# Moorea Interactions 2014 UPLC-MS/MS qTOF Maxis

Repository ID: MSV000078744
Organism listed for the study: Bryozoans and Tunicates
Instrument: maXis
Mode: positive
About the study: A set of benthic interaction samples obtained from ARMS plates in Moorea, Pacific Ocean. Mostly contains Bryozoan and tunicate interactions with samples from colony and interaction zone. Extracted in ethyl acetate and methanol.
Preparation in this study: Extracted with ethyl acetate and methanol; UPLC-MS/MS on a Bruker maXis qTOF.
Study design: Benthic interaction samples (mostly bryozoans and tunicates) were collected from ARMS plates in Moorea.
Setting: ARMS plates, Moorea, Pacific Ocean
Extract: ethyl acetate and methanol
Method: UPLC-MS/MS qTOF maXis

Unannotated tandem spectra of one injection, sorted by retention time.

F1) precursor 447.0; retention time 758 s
ProductMz | Abundance
92.2 | 149
106.9 | 161
107.9 | 231
123.9 | 153
153.0 | 184
176.0 | 177
178.9 | 286
179.0 | 192
180.9 | 165
188.9 | 192
221.0 | 173
237.0 | 141
237.1 | 165
238.9 | 259
243.8 | 180
249.0 | 141
259.9 | 165
290.5 | 149
294.0 | 188
349.0 | 169
373.0 | 200
373.1 | 129
373.8 | 212
376.9 | 133
386.9 | 145
386.9 | 157
388.0 | 149
389.0 | 157
403.0 | 129
432.4 | 149
444.0 | 145
445.0 | 259
445.1 | 337
447.0 | 133
447.0 | 1000
447.1 | 255

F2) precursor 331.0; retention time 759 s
ProductMz | Abundance
197.0 | 306
230.0 | 324
275.0 | 216
280.4 | 144
331.0 | 1000

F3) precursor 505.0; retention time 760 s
ProductMz | Abundance
123.2 | 195
153.1 | 211
160.9 | 232
165.0 | 263
177.0 | 253
186.8 | 200
189.0 | 189
220.0 | 295
221.0 | 253
238.9 | 195
246.9 | 237
277.0 | 216
294.9 | 221
309.0 | 211
322.9 | 253
333.0 | 221
362.6 | 216
370.9 | 400
378.0 | 200
389.0 | 232
393.0 | 216
415.0 | 226
419.6 | 237
429.0 | 211
436.0 | 211
447.0 | 205
455.2 | 195
485.1 | 205
486.1 | 200
502.0 | 200
502.1 | 216
502.9 | 521
503.1 | 237
504.9 | 326
505.0 | 1000
505.0 | 247

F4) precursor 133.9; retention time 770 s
ProductMz | Abundance
46.4 | 56
94.9 | 633
106.0 | 589
116.6 | 444
117.0 | 544
120.0 | 422
121.0 | 1000
121.1 | 144
132.0 | 344

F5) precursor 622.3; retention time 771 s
ProductMz | Abundance
118.0 | 73
146.3 | 87
179.4 | 73
196.6 | 96
216.8 | 89
223.8 | 74
226.8 | 353
256.9 | 80
305.0 | 90
311.1 | 335
311.1 | 82
312.1 | 82
314.1 | 98
338.1 | 461
339.1 | 243
339.1 | 85
352.7 | 82
355.1 | 76
356.1 | 78
371.9 | 99
377.0 | 73
402.9 | 87
404.6 | 82
434.6 | 82
476.9 | 73
551.0 | 89
555.1 | 82
591.5 | 98
600.4 | 80
619.1 | 82
619.5 | 73
620.0 | 117
620.5 | 73
622.0 | 96
622.2 | 1000
622.5 | 96

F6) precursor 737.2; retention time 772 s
ProductMz | Abundance
106.9 | 190
120.9 | 157
130.1 | 164
158.9 | 182
163.9 | 383
180.9 | 358
183.9 | 299
190.9 | 153
206.9 | 453
208.9 | 489
209.0 | 241
210.9 | 161
226.8 | 770
234.9 | 150
235.0 | 157
243.9 | 161
252.9 | 1000
254.9 | 153
255.1 | 168
271.9 | 197
330.0 | 179
338.9 | 164
343.0 | 157
362.7 | 314
430.6 | 168
438.0 | 197
452.8 | 157
498.8 | 157
668.1 | 226
669.0 | 157
670.1 | 266
672.4 | 219
695.0 | 215
726.3 | 164
732.9 | 179
733.0 | 182

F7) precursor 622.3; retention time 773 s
ProductMz | Abundance
194.9 | 111
195.0 | 129
226.8 | 203
264.9 | 120
268.3 | 172
292.0 | 126
298.7 | 111
311.1 | 492
312.1 | 145
338.1 | 114
338.1 | 535
339.1 | 135
340.1 | 108
340.9 | 108
342.9 | 111
358.9 | 138
363.9 | 117
402.9 | 114
403.0 | 129
413.9 | 178
431.0 | 111
485.0 | 141
519.5 | 111
541.5 | 114
555.9 | 132
574.4 | 114
587.4 | 117
603.0 | 132
618.9 | 111
619.0 | 132
620.0 | 117
620.1 | 114
620.5 | 123
622.0 | 212
622.1 | 114
622.2 | 1000

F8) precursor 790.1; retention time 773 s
ProductMz | Abundance
114.7 | 397
125.0 | 329
151.1 | 370
163.9 | 315
174.9 | 308
183.9 | 1000
191.0 | 322
194.2 | 425
226.8 | 918
226.8 | 356
270.8 | 343
294.7 | 459
325.0 | 390
346.1 | 377
362.7 | 678
366.9 | 390
374.7 | 294
376.9 | 281
378.8 | 294
417.1 | 301
434.6 | 308
447.6 | 459
485.9 | 322
497.1 | 343
515.5 | 267
571.2 | 329
609.5 | 274
657.0 | 288
674.0 | 308
729.0 | 274
731.0 | 623
786.1 | 322
787.1 | 322
788.3 | 294
790.0 | 363
790.1 | 466

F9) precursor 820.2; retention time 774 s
ProductMz | Abundance
62.4 | 389
64.7 | 434
88.8 | 442
108.7 | 478
112.8 | 487
123.3 | 504
126.3 | 487
133.0 | 425
135.0 | 513
144.0 | 487
145.0 | 1000
150.4 | 487
158.9 | 425
159.9 | 442
183.0 | 558
183.9 | 451
197.0 | 398
209.0 | 469
211.0 | 823
226.8 | 885
235.0 | 398
239.0 | 531
247.0 | 478
250.0 | 522
254.0 | 460
270.8 | 611
294.7 | 496
362.7 | 584
366.0 | 416
430.6 | 752
440.0 | 602
468.0 | 434
500.0 | 531
729.1 | 407
751.1 | 425
758.0 | 531

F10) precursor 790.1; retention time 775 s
ProductMz | Abundance
124.0 | 355
124.8 | 397
125.0 | 331
158.8 | 388
183.9 | 942
184.0 | 471
193.4 | 314
226.8 | 545
228.8 | 339
228.8 | 471
242.8 | 669
243.8 | 364
310.8 | 322
322.9 | 339
362.7 | 347
378.6 | 331
430.6 | 372
447.6 | 339
461.0 | 372
464.0 | 339
510.0 | 430
603.0 | 331
610.5 | 388
651.1 | 347
657.0 | 331
703.0 | 430
706.0 | 355
714.0 | 380
720.0 | 347
731.0 | 645
731.1 | 347
786.0 | 405
786.1 | 587
787.1 | 405
787.8 | 322
790.0 | 1000

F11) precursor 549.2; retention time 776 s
ProductMz | Abundance
64.0 | 588
123.0 | 541
125.2 | 494
138.9 | 435
151.0 | 494
158.9 | 529
180.9 | 400
183.0 | 506
201.5 | 412
210.9 | 388
216.8 | 471
218.8 | 518
226.8 | 365
239.0 | 518
250.9 | 565
274.0 | 400
280.9 | 435
319.0 | 506
350.9 | 447
372.9 | 553
389.0 | 529
391.0 | 400
403.0 | 376
407.0 | 518
414.0 | 412
416.9 | 353
459.1 | 365
460.1 | 459
460.9 | 376
474.1 | 376
487.1 | 482
501.1 | 388
513.5 | 435
546.1 | 400
547.0 | 506
549.1 | 1000

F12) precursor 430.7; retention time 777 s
ProductMz | Abundance
51.5 | 77
90.9 | 83
95.1 | 97
123.0 | 89
145.0 | 65
153.5 | 107
153.8 | 81
155.9 | 99
156.8 | 91
158.9 | 1000
159.9 | 67
163.0 | 75
196.8 | 71
226.8 | 349
246.7 | 89
251.0 | 69
265.0 | 95
303.0 | 85
303.1 | 85
313.1 | 67
318.9 | 59
319.0 | 81
349.0 | 71
349.0 | 95
359.0 | 71
369.0 | 83
371.0 | 83
374.9 | 89
415.1 | 61
428.4 | 71
428.9 | 81
429.0 | 127
429.0 | 87
430.9 | 79
431.0 | 178
431.0 | 77

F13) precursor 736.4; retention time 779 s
ProductMz | Abundance
58.5 | 398
83.8 | 352
184.0 | 320
189.0 | 320
226.8 | 1000
252.9 | 367
289.9 | 375
328.7 | 344
362.7 | 992
378.1 | 336
395.0 | 375
407.7 | 312
413.0 | 414
420.6 | 352
430.6 | 742
432.7 | 312
447.6 | 430
462.7 | 375
481.8 | 438
492.8 | 297
498.6 | 625
534.8 | 320
636.5 | 297
667.1 | 312
670.1 | 375
671.2 | 352
695.1 | 336
700.0 | 344
702.4 | 508
732.2 | 508
733.0 | 547
734.0 | 469
734.1 | 312
734.2 | 320
734.8 | 336
736.2 | 297

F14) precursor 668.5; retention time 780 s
ProductMz | Abundance
163.9 | 265
226.8 | 1000
242.8 | 242
268.8 | 295
293.3 | 242
294.8 | 311
311.1 | 318
360.1 | 273
362.7 | 242
363.1 | 318
394.9 | 303
398.9 | 273
401.0 | 258
408.8 | 288
427.1 | 273
430.7 | 500
463.6 | 242
465.0 | 280
523.0 | 295
523.1 | 295
529.2 | 288
567.6 | 250
599.2 | 311
601.2 | 326
602.2 | 250
627.0 | 295
635.1 | 242
665.1 | 311
665.1 | 311
665.2 | 295
665.5 | 356
666.1 | 242
666.3 | 273
666.9 | 288
668.1 | 265
668.2 | 250

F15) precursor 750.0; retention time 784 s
ProductMz | Abundance
104.5 | 119
147.0 | 99
158.9 | 198
163.9 | 165
164.9 | 109
168.0 | 111
184.0 | 259
185.0 | 114
226.8 | 140
274.9 | 114
282.2 | 128
320.0 | 99
385.1 | 162
417.1 | 104
444.7 | 94
463.1 | 97
520.1 | 109
563.2 | 194
564.3 | 121
611.1 | 109
617.2 | 150
618.3 | 94
683.0 | 94
695.2 | 111
703.1 | 119
709.0 | 583
709.1 | 155
709.2 | 102
710.0 | 1000
710.1 | 107
710.3 | 104
711.0 | 656
712.0 | 484
746.1 | 184
747.1 | 138
748.1 | 111

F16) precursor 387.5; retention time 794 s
ProductMz | Abundance
50.4 | 94
64.5 | 101
86.1 | 98
95.0 | 91
152.9 | 98
161.0 | 103
162.9 | 115
168.9 | 126
212.9 | 126
214.8 | 213
228.8 | 94
236.8 | 103
248.0 | 115
249.8 | 98
250.8 | 185
253.7 | 91
255.3 | 131
262.7 | 91
267.0 | 108
276.2 | 136
276.5 | 126
303.0 | 110
311.9 | 131
322.7 | 129
323.5 | 136
329.1 | 117
341.0 | 1000
342.0 | 490
352.9 | 101
357.0 | 201
359.0 | 232
367.0 | 94
370.1 | 112
374.7 | 96
380.7 | 96
387.5 | 138

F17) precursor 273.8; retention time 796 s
ProductMz | Abundance
92.6 | 199
99.4 | 301
111.8 | 250
112.9 | 256
116.9 | 364
117.9 | 256
127.8 | 267
128.8 | 273
140.8 | 375
141.8 | 216
142.8 | 227
142.9 | 239
145.8 | 284
146.9 | 239
156.8 | 199
158.8 | 1000
165.5 | 239
170.8 | 261
174.8 | 284
176.8 | 256
178.8 | 233
182.4 | 409
186.8 | 250
191.8 | 222
194.8 | 330
194.8 | 284
204.6 | 256
207.8 | 256
210.8 | 216
214.8 | 330
219.8 | 244
224.8 | 227
227.8 | 244
232.8 | 222
236.8 | 267
249.8 | 210

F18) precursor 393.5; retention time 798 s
ProductMz | Abundance
117.7 | 282
163.9 | 350
171.0 | 282
173.3 | 345
214.8 | 356
231.5 | 345
246.5 | 418
248.9 | 356
251.5 | 277
251.7 | 305
252.0 | 316
252.5 | 277
253.0 | 282
254.0 | 311
261.5 | 299
263.0 | 311
263.5 | 322
270.0 | 322
270.5 | 282
277.0 | 299
284.9 | 316
296.1 | 288
296.7 | 288
316.9 | 316
328.7 | 311
338.0 | 339
338.7 | 282
353.0 | 356
367.0 | 1000
368.0 | 367
372.0 | 305
376.5 | 282
383.6 | 311
386.1 | 554
386.5 | 288
392.0 | 277

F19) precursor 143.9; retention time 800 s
ProductMz | Abundance
45.8 | 500
50.8 | 127
103.9 | 1000
104.8 | 402
121.9 | 431
131.9 | 961
135.0 | 402

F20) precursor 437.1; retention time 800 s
ProductMz | Abundance
109.0 | 307
161.9 | 273
168.9 | 295
184.0 | 267
192.7 | 295
232.8 | 477
254.5 | 301
261.0 | 330
288.6 | 335
310.0 | 273
312.1 | 261
329.5 | 312
341.0 | 273
352.1 | 290
354.9 | 273
367.0 | 284
370.4 | 318
374.8 | 295
377.2 | 267
386.1 | 273
392.4 | 347
392.9 | 301
393.7 | 324
395.0 | 1000
395.7 | 352
396.5 | 267
396.7 | 273
404.0 | 318
404.6 | 261
405.0 | 307
408.9 | 284
416.1 | 261
428.1 | 557
428.5 | 290
435.1 | 318
437.0 | 364

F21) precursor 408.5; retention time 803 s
ProductMz | Abundance
104.1 | 747
118.9 | 840
145.0 | 626
184.0 | 933
201.6 | 733
252.9 | 613
253.6 | 613
254.9 | 547
258.7 | 733
270.0 | 547
284.5 | 613
298.3 | 586
303.0 | 920
311.2 | 560
315.7 | 560
316.3 | 600
319.0 | 586
322.2 | 613
341.0 | 760
343.0 | 586
346.7 | 586
349.7 | 600
350.7 | 840
351.2 | 600
359.0 | 626
364.1 | 867
366.9 | 840
367.0 | 1000
367.5 | 573
370.7 | 600
371.0 | 560
375.1 | 573
385.6 | 693
387.1 | 653
387.6 | 854
391.0 | 613

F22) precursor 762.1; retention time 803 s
ProductMz | Abundance
69.8 | 103
76.6 | 79
81.3 | 77
98.6 | 86
134.4 | 98
145.9 | 110
146.8 | 121
147.9 | 128
162.0 | 124
166.4 | 114
184.0 | 1000
184.1 | 77
185.0 | 130
186.0 | 82
222.6 | 96
297.8 | 112
360.7 | 98
361.1 | 89
361.8 | 110
375.9 | 86
388.9 | 117
411.0 | 179
458.6 | 93
479.0 | 93
577.2 | 205
578.2 | 235
579.2 | 259
605.2 | 107
619.2 | 82
630.4 | 93
632.4 | 89
646.4 | 82
702.2 | 114
715.1 | 193
758.1 | 105
759.1 | 114

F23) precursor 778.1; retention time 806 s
ProductMz | Abundance
107.9 | 41
112.1 | 298
124.9 | 388
135.0 | 405
184.0 | 1000
184.3 | 99
184.5 | 438
199.0 | 289
200.6 | 99
210.9 | 41
227.1 | 430
442.4 | 347
464.6 | 298
519.0 | 50
591.2 | 256
592.2 | 306
594.2 | 207
625.1 | 364
637.4 | 207
638.4 | 223
641.2 | 240
641.3 | 240
642.4 | 223
644.3 | 306
649.5 | 281
658.4 | 314
675.3 | 223
687.3 | 355
704.3 | 289
705.6 | 99
715.1 | 273
716.1 | 264
720.3 | 281
723.1 | 207
730.0 | 157
760.2 | 240

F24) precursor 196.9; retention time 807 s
ProductMz | Abundance
57.0 | 251
85.0 | 298
93.7 | 175
98.0 | 222
107.6 | 386
116.1 | 158
116.2 | 140
116.3 | 135
116.9 | 211
120.9 | 199
120.9 | 216
121.0 | 304
122.9 | 357
129.5 | 193
132.8 | 181
134.9 | 310
136.7 | 263
136.9 | 152
138.9 | 631
139.9 | 263
140.9 | 246
151.3 | 322
156.9 | 234
156.9 | 246
158.9 | 468
160.8 | 193
166.9 | 181
167.3 | 234
168.8 | 234
170.9 | 292
174.9 | 1000
175.8 | 175
176.9 | 257
176.9 | 199
192.9 | 228
195.0 | 146

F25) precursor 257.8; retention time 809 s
ProductMz | Abundance
121.0 | 314
129.0 | 314
130.9 | 331
134.9 | 107
135.3 | 223
138.9 | 198
139.3 | 322
140.8 | 306
152.8 | 298
158.8 | 355
161.9 | 207
166.8 | 248
177.9 | 355
181.8 | 223
184.8 | 314
195.1 | 273
198.8 | 306
200.8 | 537
206.8 | 364
208.0 | 380
212.8 | 397
213.6 | 174
214.8 | 405
216.8 | 380
217.4 | 99
217.7 | 99
218.8 | 1000
219.4 | 165
226.8 | 298
232.8 | 289
234.8 | 760
235.5 | 256
235.8 | 314
236.8 | 380
252.8 | 132
254.8 | 446

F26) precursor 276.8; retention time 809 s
ProductMz | Abundance
59.7 | 190
101.9 | 137
120.7 | 137
151.1 | 141
152.9 | 160
172.9 | 137
176.1 | 144
183.8 | 150
194.6 | 147
195.1 | 150
198.8 | 225
199.8 | 147
201.8 | 154
202.7 | 173
203.8 | 131
208.0 | 131
210.8 | 127
213.8 | 170
213.9 | 183
214.8 | 137
216.8 | 552
217.8 | 127
219.8 | 160
223.8 | 177
230.8 | 141
234.8 | 1000
235.8 | 134
236.8 | 199
236.8 | 144
242.8 | 150
247.8 | 157
252.3 | 167
252.8 | 160
254.8 | 141
269.7 | 163
277.0 | 170

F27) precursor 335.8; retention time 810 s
ProductMz | Abundance
150.9 | 455
179.0 | 636
197.2 | 354
204.8 | 344
208.9 | 525
217.0 | 374
218.9 | 434
221.0 | 374
224.0 | 364
242.8 | 424
255.9 | 515
258.8 | 525
268.3 | 374
268.8 | 404
276.6 | 465
276.7 | 556
277.0 | 344
277.7 | 434
279.3 | 394
291.7 | 455
294.8 | 1000
295.0 | 404
296.7 | 384
296.8 | 717
297.8 | 434
299.7 | 394
312.7 | 556
312.9 | 556
313.0 | 384
313.7 | 374
314.7 | 444
318.7 | 384
321.2 | 505
331.0 | 384
334.0 | 434
336.1 | 434

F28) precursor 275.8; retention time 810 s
ProductMz | Abundance
62.5 | 247
80.3 | 242
83.4 | 269
111.2 | 198
116.9 | 236
122.9 | 225
134.9 | 549
135.2 | 258
136.9 | 231
146.9 | 275
167.8 | 203
176.2 | 253
177.8 | 187
182.1 | 253
182.8 | 242
183.8 | 291
187.3 | 220
190.8 | 247
191.8 | 297
195.8 | 258
196.8 | 269
198.8 | 830
198.8 | 247
212.8 | 203
216.8 | 703
216.9 | 236
217.8 | 258
218.8 | 209
221.1 | 198
223.8 | 181
234.8 | 1000
235.8 | 286
236.8 | 258
249.8 | 258
252.8 | 181
253.8 | 225

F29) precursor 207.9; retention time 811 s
ProductMz | Abundance
48.0 | 267
120.9 | 321
120.9 | 588
121.9 | 298
124.9 | 305
125.9 | 389
134.9 | 244
138.9 | 1000
139.9 | 405
150.8 | 298
156.9 | 382
166.9 | 366
168.8 | 466
174.4 | 145
176.9 | 267
184.8 | 412
184.9 | 374
194.8 | 649
194.8 | 443
196.8 | 198

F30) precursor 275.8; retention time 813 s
ProductMz | Abundance
51.7 | 203
59.7 | 203
67.1 | 251
84.4 | 184
96.8 | 232
106.0 | 227
117.0 | 237
119.4 | 208
119.6 | 227
123.6 | 285
134.9 | 203
140.8 | 217
144.8 | 246
152.9 | 198
153.9 | 290
162.9 | 193
163.3 | 184
165.0 | 232
168.8 | 237
172.8 | 184
191.8 | 203
194.7 | 227
194.8 | 266
198.8 | 1000
199.8 | 232
200.3 | 203
215.3 | 266
216.8 | 865
217.7 | 208
218.8 | 184
225.8 | 251
234.8 | 729
236.8 | 184
244.0 | 203
244.8 | 217
252.8 | 396

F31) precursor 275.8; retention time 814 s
ProductMz | Abundance
50.9 | 157
51.2 | 150
52.5 | 200
63.3 | 130
69.1 | 190
86.8 | 120
116.9 | 160
123.9 | 117
160.9 | 147
162.9 | 127
164.9 | 117
170.9 | 127
181.9 | 130
184.8 | 133
186.8 | 160
188.8 | 193
188.9 | 147
191.8 | 153
194.8 | 177
196.8 | 123
198.8 | 530
199.8 | 140
200.8 | 130
200.8 | 133
213.8 | 127
215.0 | 167
216.4 | 117
216.8 | 604
218.8 | 307
223.3 | 140
234.8 | 1000
235.8 | 127
236.8 | 123
236.8 | 247
252.8 | 240
254.8 | 117

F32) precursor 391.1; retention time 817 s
ProductMz | Abundance
58.9 | 417
65.3 | 396
134.0 | 637
148.9 | 1000
149.9 | 517
163.4 | 275
172.9 | 483
192.9 | 308
204.9 | 450
224.3 | 406
226.7 | 363
236.8 | 527
269.7 | 505
276.0 | 583
290.7 | 417
294.7 | 253
296.7 | 539
308.5 | 165
309.7 | 275
310.7 | 417
316.8 | 242
317.7 | 626
319.7 | 308
323.7 | 549
326.7 | 319
329.7 | 439
336.7 | 406
338.7 | 483
345.0 | 396
346.9 | 396
347.7 | 154
351.7 | 417
354.7 | 385
355.1 | 154
371.2 | 385
382.5 | 505

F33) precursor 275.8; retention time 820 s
ProductMz | Abundance
110.1 | 203
112.1 | 171
134.9 | 287
145.4 | 163
148.9 | 127
157.0 | 135
158.8 | 127
159.0 | 127
162.8 | 195
165.6 | 171
168.8 | 211
169.9 | 163
170.9 | 139
171.9 | 159
174.5 | 131
177.8 | 131
180.8 | 139
182.8 | 247
183.8 | 163
184.9 | 135
191.8 | 155
198.8 | 769
200.8 | 251
205.8 | 167
208.8 | 155
209.8 | 163
212.6 | 155
216.4 | 187
216.8 | 1000
217.8 | 179
230.8 | 143
234.8 | 956
235.8 | 147
242.8 | 231
252.8 | 143
271.8 | 187

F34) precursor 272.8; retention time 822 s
ProductMz | Abundance
66.4 | 323
94.4 | 295
107.0 | 229
109.0 | 290
109.6 | 284
124.5 | 76
126.0 | 164
126.1 | 175
129.0 | 224
138.9 | 148
140.8 | 246
156.8 | 175
156.9 | 301
158.8 | 186
166.9 | 180
168.8 | 219
170.9 | 240
174.9 | 175
178.2 | 142
181.8 | 213
185.8 | 142
186.9 | 208
189.8 | 120
191.0 | 148
196.9 | 323
198.8 | 394
208.8 | 197
208.8 | 104
216.8 | 1000
218.9 | 235
234.8 | 841
242.8 | 328
244.8 | 153
252.8 | 618

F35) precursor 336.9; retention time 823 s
ProductMz | Abundance
82.7 | 218
116.8 | 183
123.0 | 163
182.8 | 208
194.8 | 272
203.8 | 252
217.3 | 248
217.8 | 178
220.8 | 208
224.0 | 218
224.8 | 168
239.8 | 213
240.8 | 223
244.8 | 193
258.8 | 411
263.7 | 188
264.8 | 218
268.7 | 213
269.7 | 188
269.8 | 208
271.8 | 233
276.8 | 188
276.8 | 208
277.8 | 193
278.7 | 193
280.7 | 218
284.8 | 188
287.3 | 243
294.7 | 1000
295.7 | 396
296.8 | 218
307.4 | 262
308.7 | 183
312.5 | 198
312.8 | 198
314.2 | 257

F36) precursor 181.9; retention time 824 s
ProductMz | Abundance
51.6 | 206
95.9 | 256
97.9 | 300
102.9 | 381
113.9 | 300
115.0 | 337
120.9 | 275
124.9 | 269
130.9 | 275
142.9 | 1000
150.9 | 150
152.9 | 238
156.9 | 244
157.8 | 231
170.9 | 213

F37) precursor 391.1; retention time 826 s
ProductMz | Abundance
48.7 | 279
60.6 | 294
121.0 | 184
124.5 | 198
142.1 | 44
148.9 | 1000
149.9 | 257
193.3 | 287
211.0 | 140
232.8 | 441
234.8 | 257
239.0 | 162
240.8 | 368
252.7 | 147
256.7 | 353
268.7 | 272
271.7 | 360
279.0 | 228
292.7 | 279
295.7 | 265
296.7 | 287
302.8 | 265
311.0 | 287
321.8 | 302
335.8 | 74
336.7 | 279
338.4 | 154
340.5 | 110
365.7 | 213
372.7 | 221
389.0 | 279

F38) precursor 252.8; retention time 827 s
ProductMz | Abundance
48.8 | 260
86.5 | 291
88.4 | 184
100.5 | 224
107.2 | 224
114.1 | 189
114.1 | 291
120.9 | 235
124.9 | 219
138.9 | 168
140.9 | 260
141.9 | 281
149.1 | 275
152.9 | 275
156.8 | 271
168.8 | 214
173.5 | 204
174.9 | 245
183.8 | 204
184.6 | 250
185.7 | 194
186.8 | 194
187.8 | 184
191.8 | 281
194.8 | 230
198.8 | 1000
203.8 | 184
208.8 | 189
216.8 | 322
217.3 | 189
217.8 | 199
223.8 | 179
231.1 | 163
234.8 | 801
236.9 | 250
252.8 | 326

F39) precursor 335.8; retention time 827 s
ProductMz | Abundance
65.7 | 214
77.7 | 253
92.9 | 180
98.9 | 292
123.9 | 208
148.9 | 197
161.0 | 236
167.6 | 208
190.8 | 225
220.3 | 230
220.5 | 225
225.0 | 281
230.8 | 174
239.9 | 202
242.8 | 219
256.7 | 219
257.8 | 225
257.9 | 225
258.7 | 506
259.8 | 303
260.0 | 180
264.8 | 315
270.8 | 275
276.8 | 1000
278.7 | 163
290.7 | 303
291.2 | 236
294.7 | 230
295.8 | 259
296.8 | 247
305.7 | 315
306.2 | 214
307.3 | 253
310.7 | 191
312.8 | 882
318.7 | 197

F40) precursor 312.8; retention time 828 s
ProductMz | Abundance
101.9 | 333
118.9 | 369
132.9 | 631
136.8 | 441
138.8 | 369
140.8 | 532
155.5 | 351
174.9 | 351
178.8 | 342
196.8 | 378
206.3 | 487
214.8 | 270
219.6 | 378
227.8 | 297
228.8 | 441
244.3 | 369
245.8 | 414
246.8 | 459
248.8 | 441
258.8 | 1000
258.8 | 459
260.7 | 414
260.8 | 432
270.8 | 306
273.7 | 306
276.2 | 333
276.7 | 369
277.8 | 297
278.7 | 297
278.8 | 342
287.7 | 324
290.8 | 432
294.8 | 351
295.8 | 360
302.7 | 369
312.7 | 360
